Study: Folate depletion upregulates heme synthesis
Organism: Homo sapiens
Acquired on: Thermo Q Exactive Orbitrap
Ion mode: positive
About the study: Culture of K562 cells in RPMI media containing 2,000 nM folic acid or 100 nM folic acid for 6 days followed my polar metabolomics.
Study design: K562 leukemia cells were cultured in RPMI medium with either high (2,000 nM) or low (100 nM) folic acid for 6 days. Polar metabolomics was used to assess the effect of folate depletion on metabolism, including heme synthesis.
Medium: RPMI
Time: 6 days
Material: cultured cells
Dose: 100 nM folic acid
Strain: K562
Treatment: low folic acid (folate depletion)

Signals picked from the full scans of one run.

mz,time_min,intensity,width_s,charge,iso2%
206.103,2.12,2.6e6,13,-,-
305.134,2.12,2.2e6,13,-,-
200.056,2.12,2.1e6,32,-,-
318.118,2.12,1.8e6,13,-,-
197.008,2.12,1.8e6,9,-,-
294.082,2.12,1.7e6,11,-,-
153.018,2.12,1.6e6,11,-,-
230.066,2.15,4.0e8,11,1,1
162.076,2.15,5.9e7,9,1,-
256.082,2.15,1.9e7,9,1,-
312.071,2.15,1.1e7,11,1,-
74.097,2.15,1.0e7,26,-,-
102.055,2.15,9.2e6,11,-,-
250.092,2.15,8.7e6,11,-,-
261.061,2.15,8.3e6,13,1,-
142.050,2.15,4.8e6,11,-,-
192.087,2.15,4.4e6,13,-,-
169.097,2.15,3.2e6,11,-,-
200.092,2.15,3.2e6,11,-,-
197.092,2.15,3.1e6,11,-,-
167.045,2.15,2.9e6,11,-,-
110.024,2.15,2.8e6,11,-,-
252.048,2.15,2.2e6,9,-,-
275.124,2.15,2.0e6,13,-,-
357.129,2.15,1.6e6,13,-,-
218.066,2.19,5.0e7,11,1,-
243.098,2.19,1.0e7,9,-,-
281.134,2.19,8.8e6,9,-,-
332.098,2.19,7.7e6,11,1,-
130.050,2.19,7.0e6,11,-,-
155.045,2.19,4.6e6,11,-,-
186.040,2.19,4.1e6,13,-,-
336.129,2.19,3.7e6,11,-,-
206.066,2.19,3.7e6,11,-,-
329.087,2.19,2.9e6,9,-,-
232.045,2.19,2.4e6,9,-,-
377.156,2.19,2.1e6,11,-,-
300.071,2.19,2.0e6,28,-,-
160.061,2.19,2.0e6,11,-,-
183.077,2.22,3.8e7,9,1,-
260.076,2.22,1.5e7,13,1,-
259.045,2.22,7.2e6,9,1,-
187.072,2.22,5.6e6,11,-,-
227.019,2.22,5.0e6,9,-,-
199.108,2.22,4.2e6,24,-,-
304.103,2.22,3.0e6,11,-,-
242.102,2.22,2.7e6,9,-,-
155.082,2.22,2.3e6,17,-,-
270.061,2.22,2.2e6,30,-,-
204.087,2.22,1.7e6,19,-,-
178.071,2.22,1.6e6,21,-,-
148.097,2.22,1.6e6,11,-,-
180.102,2.22,1.6e6,6,-,-
298.092,2.22,1.5e6,24,-,-
358.077,2.26,3.4e7,11,1,2
222.097,2.26,2.8e7,9,1,-
238.092,2.26,1.4e7,11,1,3
175.060,2.26,6.5e6,11,-,-
213.087,2.26,6.1e6,15,1,-
201.040,2.26,5.3e6,11,-,-
221.066,2.26,4.8e6,13,-,-
212.056,2.26,4.8e6,30,-,-
342.118,2.26,4.6e6,11,1,-
169.061,2.26,4.3e6,15,1,-
274.092,2.26,4.2e6,17,-,-
185.056,2.26,3.4e6,11,-,-
266.123,2.26,3.3e6,13,-,-
239.149,2.26,3.1e6,9,-,-
528.181,2.26,2.7e6,9,-,-
228.050,2.26,2.5e6,15,-,-
264.108,2.26,2.3e6,11,-,-
115.039,2.26,2.1e6,13,-,-
216.087,2.26,2.0e6,34,-,-
276.071,2.26,1.9e6,17,-,-
258.097,2.26,1.9e6,26,-,-
288.071,2.26,1.9e6,26,-,-
192.160,2.26,1.7e6,9,-,-
273.108,2.26,1.7e6,17,-,-
203.055,2.30,6.3e7,13,1,1
244.082,2.30,1.5e7,13,1,-
220.082,2.30,3.9e6,28,1,-
185.092,2.33,2.3e7,13,1,-
305.050,2.33,1.8e7,13,1,3
350.108,2.33,1.8e7,13,1,4
143.034,2.33,1.4e7,15,1,-
287.040,2.33,6.9e6,13,1,-
327.032,2.33,3.1e6,13,1,-
171.029,2.37,3.6e7,11,1,-
242.066,2.37,1.7e7,24,1,-
214.071,2.37,7.1e6,19,1,6
215.066,2.37,5.1e6,15,1,-
111.008,2.37,5.0e6,13,-,-
248.113,2.37,4.2e6,15,1,-
195.123,2.37,4.0e6,13,1,-
283.092,2.37,3.1e6,21,1,-
331.114,2.37,2.4e6,17,-,-
236.076,2.37,2.1e6,19,-,-
83.013,2.37,2.1e6,13,-,-
225.040,2.37,1.7e6,24,-,-
418.135,2.37,1.5e6,11,-,-
184.061,2.40,2.0e6,64,-,-
141.066,2.44,2.4e7,11,1,-
109.040,2.44,1.2e7,11,-,-
139.087,2.44,6.5e6,13,1,-
157.097,2.44,2.8e6,13,-,-
208.061,2.44,1.6e6,19,-,-
148.077,2.44,1.5e6,11,-,-
199.072,2.47,5.6e7,15,1,1
226.071,2.47,5.9e6,21,1,-
198.076,2.47,4.3e6,17,-,-
181.061,2.47,4.2e6,15,1,-
167.082,2.47,2.5e6,13,-,-
204.051,2.47,2.2e6,15,-,-
272.077,2.51,1.6e7,15,1,-
104.071,2.51,1.2e7,11,1,-
127.087,2.51,9.2e6,13,1,-
332.331,2.51,2.3e6,54,1,-
320.098,2.51,2.1e6,21,1,-
172.061,2.51,1.8e6,34,-,-
246.097,2.55,8.9e6,15,1,-
112.039,2.55,3.0e6,11,-,-
231.044,2.55,2.5e6,17,-,-
144.066,2.55,2.0e6,15,-,-
259.045,2.58,4.5e6,17,1,-
376.124,2.58,3.9e6,15,1,-
252.108,2.58,2.9e6,26,-,-
322.113,2.58,2.7e6,17,-,-
348.093,2.58,2.5e6,17,1,-
125.071,2.62,1.3e7,15,1,-
215.103,2.62,5.4e6,19,1,-
277.055,2.62,4.9e6,15,1,-
331.066,2.62,3.3e6,15,1,-
114.055,2.62,3.1e6,13,-,-
227.019,2.62,3.0e6,15,1,-
107.061,2.62,2.3e6,13,-,-
249.061,2.62,2.1e6,13,-,-
127.050,2.65,1.2e8,11,1,1
95.024,2.65,2.5e7,11,1,-
229.118,2.65,1.2e7,19,1,-
113.035,2.65,6.4e6,11,-,-
248.077,2.65,2.7e6,17,-,-
151.097,2.65,2.0e6,13,-,-
229.034,2.69,8.5e7,15,1,1
247.045,2.69,4.4e7,15,1,2
224.077,2.69,1.9e7,19,1,2
207.050,2.69,1.8e7,19,1,1
189.040,2.69,1.7e7,19,1,-
161.045,2.69,1.5e7,19,1,-
269.027,2.69,1.1e7,15,1,-
194.082,2.69,8.2e6,24,1,-
228.087,2.69,5.8e6,24,1,-
101.024,2.69,4.9e6,19,1,-
153.019,2.69,3.5e6,15,-,-
141.018,2.69,3.3e6,15,-,-
169.013,2.69,2.3e6,15,-,-
192.087,2.69,2.1e6,17,-,-
133.050,2.69,1.7e6,19,-,-
373.124,2.69,1.7e6,24,1,-
328.066,2.69,1.7e6,17,1,-
171.077,2.72,1.3e7,13,1,3
292.103,2.72,9.7e6,19,1,2
197.008,2.72,6.9e6,15,1,-
264.072,2.72,4.1e6,15,1,-
155.118,2.72,4.0e6,15,1,-
345.093,2.72,2.7e6,17,1,-
215.019,2.72,2.5e6,15,-,-
266.087,2.72,2.4e6,26,-,-
234.061,2.72,2.3e6,17,-,-
197.092,2.72,1.9e6,32,-,-
156.029,2.72,1.6e6,21,-,-
325.103,2.72,1.5e6,21,-,-
184.024,2.76,1.3e7,15,1,-
216.051,2.76,3.2e6,17,-,-
298.097,2.76,1.9e6,15,-,-
224.056,2.80,7.5e6,19,1,-
256.082,2.80,4.9e6,21,1,-
229.082,2.80,4.6e6,24,1,-
111.056,2.80,2.2e6,15,-,-
222.061,2.80,2.1e6,15,-,-
169.097,2.83,1.9e7,13,1,-
227.055,2.83,1.4e7,17,1,2
209.045,2.83,4.6e6,17,1,-
281.063,2.83,3.1e6,19,1,-
167.034,2.83,2.7e6,17,-,-
225.087,2.83,2.5e6,17,-,-
241.071,2.83,2.4e6,17,-,-
225.064,2.83,1.7e6,17,-,-
244.082,2.87,5.5e6,19,1,-
304.139,2.87,3.2e6,15,1,-
159.029,2.90,5.8e6,6,-,-
215.067,2.90,1.7e6,19,-,-
155.082,2.94,7.7e7,11,1,-
137.071,2.94,1.0e7,15,1,-
187.054,2.94,4.9e6,15,-,-
174.040,2.94,2.2e6,13,-,-
114.019,2.94,2.1e6,13,-,-
83.061,2.98,1.9e7,11,1,-
169.061,2.98,4.1e6,17,1,-
275.040,2.98,3.7e6,17,1,-
134.081,2.98,2.7e6,15,-,-
123.055,3.01,1.8e7,22,1,-
157.061,3.01,8.1e6,17,1,-
139.050,3.01,6.4e6,13,1,-
196.061,3.01,2.1e6,15,-,-
90.055,3.05,1.1e7,15,1,-
245.113,3.05,8.0e6,15,1,-
148.097,3.05,4.2e6,13,1,-
204.087,3.05,1.8e6,30,-,-
176.056,3.08,7.7e6,15,1,-
246.170,3.08,3.8e6,17,1,-
130.050,3.08,3.5e6,15,-,-
355.064,3.08,3.5e6,17,1,-
291.119,3.12,1.0e7,26,1,-
141.102,3.12,8.4e6,11,1,-
134.045,3.12,5.9e6,11,-,-
188.092,3.12,2.4e6,19,-,-
97.040,3.12,1.9e6,11,-,-
240.050,3.12,1.7e6,15,1,-
120.066,3.15,1.7e7,15,1,-
286.092,3.15,1.3e7,17,1,2
102.055,3.15,4.2e6,15,-,-
103.047,3.15,3.9e6,11,-,-
292.106,3.15,3.3e6,17,1,-
216.087,3.15,2.0e6,26,-,-
222.097,3.15,1.8e6,32,-,-
174.076,3.15,1.6e6,15,-,-
192.087,3.19,4.6e7,13,1,-
185.092,3.19,3.5e7,6,-,-
143.082,3.19,1.7e6,15,-,-
261.061,3.19,1.7e6,17,-,-
259.093,3.19,1.7e6,17,-,-
141.066,3.23,2.6e7,11,1,-
198.076,3.23,1.9e6,15,-,-
172.061,3.23,1.7e6,17,-,-
201.087,3.26,3.7e6,17,1,-
234.097,3.30,5.7e6,24,1,-
187.072,3.30,5.0e6,30,1,-
185.056,3.30,4.2e6,17,1,9
173.056,3.30,1.9e6,11,-,-
262.092,3.30,1.6e6,19,1,-
326.125,3.41,6.3e7,13,1,3
354.157,3.41,2.9e7,17,1,3
325.129,3.41,1.6e7,13,-,-
353.160,3.41,7.7e6,17,-,-
291.088,3.41,5.6e6,13,1,-
248.124,3.41,4.1e6,17,1,-
133.050,3.41,4.0e6,9,-,-
137.071,3.41,3.7e6,13,1,-
308.103,3.41,3.4e6,12,-,-
315.071,3.41,3.1e6,17,1,-
331.081,3.41,3.0e6,15,1,-
232.082,3.41,2.7e6,19,1,-
139.087,3.41,2.5e6,13,-,-
121.076,3.41,2.4e6,22,-,-
171.029,3.41,2.4e6,15,-,-
277.073,3.41,2.4e6,13,-,-
272.060,3.41,2.2e6,19,-,-
185.083,3.41,1.8e6,15,-,-
484.164,3.41,1.8e6,13,1,-
430.099,3.41,1.7e6,15,1,-
343.131,3.44,4.7e7,15,1,2
309.099,3.44,1.4e7,15,1,2
208.082,3.44,1.3e7,15,1,-
342.135,3.44,1.2e7,15,-,-
203.067,3.44,8.6e6,17,1,-
151.060,3.44,5.1e6,15,1,-
365.113,3.44,4.4e6,13,1,-
225.040,3.44,3.0e6,19,1,-
243.050,3.44,2.7e6,17,1,-
173.042,3.44,2.3e6,17,-,-
190.071,3.44,1.6e6,15,-,-
185.092,3.48,3.6e8,17,1,-
207.074,3.48,1.5e7,15,1,-
186.090,3.48,2.3e6,19,-,-
167.082,3.51,3.0e7,17,1,-
188.056,3.51,1.6e7,15,1,-
149.071,3.51,1.0e7,15,-,-
169.061,3.51,6.6e6,17,1,-
95.061,3.51,5.3e6,6,-,-
185.084,3.51,3.1e6,17,-,-
193.078,3.51,1.8e6,17,-,-
120.068,3.51,1.6e6,15,-,-
127.087,3.55,7.2e6,6,1,-
113.071,3.58,5.8e8,9,1,-
170.081,3.58,1.7e7,15,1,-
271.110,3.58,7.5e6,11,1,-
152.071,3.58,2.2e6,15,-,-
270.113,3.58,1.9e6,11,-,-
95.061,3.62,2.1e7,11,1,-
114.068,3.62,4.5e6,6,-,-
113.075,3.62,4.0e6,13,1,32
113.068,3.66,3.7e6,9,-,-
113.076,3.69,2.8e6,15,-,-
212.056,3.73,2.1e6,17,1,-
168.066,3.73,2.1e6,15,1,-
168.029,3.73,1.8e6,19,-,-
136.003,3.73,1.5e6,19,-,-
143.082,3.76,2.7e6,15,-,-
170.045,3.76,1.8e6,43,-,-
171.077,3.80,1.7e7,17,1,-
217.064,3.80,4.4e6,19,-,-
186.076,3.80,2.0e6,17,-,-
150.076,3.84,5.1e6,26,1,-
217.082,3.84,3.8e6,17,1,-
127.050,3.84,3.0e6,13,-,-
243.098,3.84,2.3e6,19,1,-
335.107,3.87,8.1e6,24,1,4
290.051,3.87,4.6e6,17,1,-
174.076,3.87,1.7e6,17,-,-
248.077,3.94,3.5e6,15,1,-
153.066,3.94,2.8e6,22,1,-
215.103,4.05,1.4e7,39,1,1
252.108,4.05,1.7e6,19,1,-
227.103,4.05,1.5e6,26,1,9
157.097,4.12,2.1e7,17,1,-
180.087,4.12,1.6e7,32,1,-
226.119,4.16,2.0e6,20,1,-
99.055,4.16,1.7e6,13,-,-
161.056,4.20,1.3e7,15,1,7
203.053,4.23,5.1e6,13,1,-
127.050,4.27,1.8e6,15,-,-
143.082,4.30,4.3e7,15,1,-
125.071,4.34,2.6e6,17,1,-
239.064,4.38,3.1e6,13,-,-
134.027,4.41,3.1e6,11,-,-
120.066,4.41,2.4e6,19,-,-
217.082,4.45,3.9e7,17,1,1
199.072,4.45,2.0e7,17,1,1
208.082,4.45,6.7e6,15,1,-
242.100,4.45,5.6e6,13,1,-
167.045,4.45,4.0e6,17,1,-
137.035,4.45,2.9e6,17,1,-
169.061,4.45,1.6e6,17,-,-
173.092,4.45,1.5e6,24,1,-
220.118,4.48,8.0e7,13,1,1
202.108,4.48,2.5e6,13,1,-
204.051,4.48,1.9e6,13,-,-
267.078,4.48,1.6e6,19,1,-
245.096,4.52,2.2e7,15,1,5
227.085,4.52,3.1e6,15,1,-
302.087,4.56,5.4e6,17,1,-
186.076,4.56,3.3e6,15,1,-
171.040,4.56,2.5e6,17,-,-
359.059,4.56,1.7e6,19,1,-
117.085,4.59,2.0e7,13,1,-
212.056,4.59,2.8e6,17,1,-
188.056,4.63,6.9e7,17,1,1
171.029,4.63,2.7e7,17,1,1
143.034,4.63,7.6e6,17,1,-
126.019,4.63,4.0e6,9,-,-
111.008,4.63,2.5e6,17,1,-
241.155,4.63,2.4e6,19,1,-
129.066,4.66,8.7e6,15,1,-
155.045,4.70,5.6e6,17,1,-
386.072,4.70,4.7e6,24,1,3
158.045,4.70,2.7e6,17,1,-
315.082,4.70,1.8e6,24,1,-
192.087,4.74,6.8e6,26,1,-
216.050,4.77,8.6e6,19,1,-
166.087,4.81,5.3e7,15,1,-
120.081,4.81,4.8e7,15,1,-
201.087,4.81,4.0e7,37,1,1
176.114,4.81,9.4e6,15,-,-
172.107,4.81,2.3e6,15,-,-
126.101,4.81,1.7e6,15,-,-
129.105,4.84,6.5e6,15,-,-
223.069,4.84,5.3e6,17,1,-
165.066,4.84,2.1e6,19,1,-
141.030,4.92,4.3e6,17,1,-
343.114,4.92,1.8e6,19,1,-
256.082,4.92,1.8e6,19,1,-
150.076,4.95,8.3e6,24,1,-
242.066,4.99,1.2e7,33,1,1
246.061,4.99,5.1e6,20,1,-
241.082,4.99,1.7e6,41,1,-
204.087,5.02,1.7e6,22,1,-
183.077,5.10,6.3e6,17,1,-
183.029,5.10,1.6e6,22,1,-
317.098,5.17,5.7e6,30,1,-
227.103,5.17,1.6e6,33,1,-
173.092,5.21,2.3e7,7,-,-
173.092,5.31,4.5e7,9,1,1
247.093,5.31,7.0e6,17,1,-
104.071,5.31,3.1e6,19,1,-
155.082,5.31,1.8e6,17,1,-
173.056,5.35,3.2e6,17,1,-
308.098,5.35,2.7e6,19,1,-
111.055,5.39,2.8e7,15,1,-
129.066,5.39,1.6e7,13,1,-
132.102,5.42,6.8e7,15,1,-
86.097,5.46,2.4e7,11,1,-
139.119,5.46,4.0e6,15,-,-
219.098,5.46,1.8e6,19,1,10
171.077,5.53,2.8e6,74,-,-
86.097,5.57,9.4e6,9,-,-
158.045,5.57,2.6e6,17,1,-
148.061,5.57,2.5e6,39,1,-
184.024,5.60,9.0e6,37,1,-
186.076,5.67,2.3e6,20,1,-
277.103,5.71,2.1e6,33,1,-
